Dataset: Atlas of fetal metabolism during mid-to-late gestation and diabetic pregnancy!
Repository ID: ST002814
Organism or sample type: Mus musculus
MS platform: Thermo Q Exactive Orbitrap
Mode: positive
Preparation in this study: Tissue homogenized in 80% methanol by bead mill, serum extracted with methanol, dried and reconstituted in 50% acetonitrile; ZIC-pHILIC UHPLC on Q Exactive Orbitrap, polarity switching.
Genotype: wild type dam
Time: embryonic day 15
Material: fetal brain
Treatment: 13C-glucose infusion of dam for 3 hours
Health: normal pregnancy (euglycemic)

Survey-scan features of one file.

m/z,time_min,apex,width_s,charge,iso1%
137.029,4.39,7.3e4,25,-,-
131.980,4.39,5.7e4,44,-,-
137.049,4.39,4.7e4,16,-,-
353.200,4.39,4.4e4,25,-,-
298.184,4.39,3.8e4,19,-,-
161.091,4.39,3.7e4,25,-,-
137.038,4.39,3.2e4,19,-,-
210.078,4.39,3.0e4,44,-,-
438.194,4.39,2.9e4,16,-,-
364.134,4.39,2.9e4,19,-,-
470.237,4.39,2.7e4,16,-,-
324.127,4.39,2.7e4,45,-,-
311.038,4.39,2.6e4,25,-,-
268.094,4.39,2.5e4,25,-,-
422.182,4.39,1.6e4,38,-,-
192.064,4.45,2.2e5,25,-,-
295.064,4.45,2.1e5,31,1,11
345.128,4.45,1.7e5,22,1,18
217.067,4.45,1.4e5,35,-,-
273.083,4.45,8.4e4,22,-,-
307.092,4.45,8.3e4,25,-,-
85.028,4.45,8.1e4,19,-,-
136.075,4.45,6.0e4,25,-,-
269.136,4.45,5.6e4,28,-,-
175.998,4.45,5.3e4,28,-,-
326.179,4.45,3.4e4,19,-,-
233.112,4.45,2.8e4,25,-,-
505.219,4.45,2.3e4,48,-,-
172.109,4.45,1.7e4,38,-,-
350.190,4.50,2.1e5,32,1,32
231.073,4.50,2.0e5,32,1,11
132.095,4.50,2.0e5,28,-,-
130.049,4.50,1.7e5,47,-,-
132.108,4.50,1.6e5,44,-,-
198.086,4.50,7.3e4,35,-,-
145.049,4.50,7.1e4,38,-,-
257.052,4.50,6.4e4,32,-,-
416.203,4.50,6.3e4,22,-,-
132.222,4.50,6.0e4,34,-,-
165.085,4.50,5.2e4,19,-,-
285.110,4.50,5.0e4,25,-,-
409.066,4.50,4.8e4,35,-,-
263.195,4.50,4.7e4,28,-,-
387.084,4.50,4.3e4,25,-,-
176.065,4.50,4.3e4,35,-,-
300.119,4.50,4.2e4,34,-,-
144.095,4.50,3.8e4,22,-,-
132.129,4.50,3.5e4,28,-,-
132.057,4.50,3.3e4,19,-,-
427.180,4.50,3.2e4,19,-,-
322.159,4.50,3.1e4,35,-,-
152.070,4.50,3.0e4,44,-,-
321.040,4.50,2.9e4,22,-,-
174.054,4.50,2.5e4,22,-,-
416.258,4.50,2.5e4,16,-,-
86.087,4.50,2.3e4,22,-,-
256.095,4.50,2.1e4,25,-,-
149.116,4.50,1.9e4,22,-,-
228.083,4.50,1.8e4,28,-,-
201.086,4.50,1.6e4,13,-,-
132.061,4.55,2.1e5,34,-,-
204.109,4.55,1.6e5,28,-,-
132.143,4.55,1.5e5,41,-,-
200.175,4.55,1.0e5,22,-,-
76.076,4.55,9.7e4,28,-,-
420.177,4.55,8.2e4,28,1,17
204.198,4.55,8.0e4,19,-,-
244.088,4.55,6.1e4,31,-,-
190.081,4.55,5.7e4,19,-,-
204.354,4.55,4.7e4,28,-,-
184.058,4.55,4.1e4,35,-,-
197.077,4.55,3.9e4,25,-,-
413.371,4.55,3.3e4,38,-,-
370.113,4.55,2.1e4,31,-,-
178.085,4.55,1.8e4,32,-,-
205.120,4.61,1.6e5,31,-,-
132.091,4.61,1.6e5,15,-,-
85.028,4.61,1.4e5,12,-,-
132.079,4.61,1.1e5,28,-,-
187.107,4.61,1.0e5,28,-,-
132.089,4.61,9.5e4,38,-,-
413.139,4.61,6.1e4,31,-,-
342.309,4.61,5.1e4,25,-,-
377.115,4.61,4.4e4,32,-,-
121.086,4.61,3.5e4,19,-,-
100.111,4.61,3.5e4,51,-,-
444.235,4.61,3.0e4,25,-,-
152.127,4.61,1.9e4,16,-,-
204.135,4.66,1.6e5,28,-,-
118.097,4.66,1.6e5,28,-,-
204.162,4.66,1.6e5,12,-,-
87.100,4.66,1.4e5,41,-,-
204.045,4.66,1.2e5,22,-,-
186.112,4.66,1.1e5,34,-,-
102.066,4.66,9.3e4,28,-,-
514.309,4.66,7.8e4,44,-,-
217.117,4.66,6.3e4,40,-,-
122.069,4.66,4.8e4,22,-,-
203.889,4.66,4.5e4,28,-,-
270.144,4.66,3.3e4,32,-,-
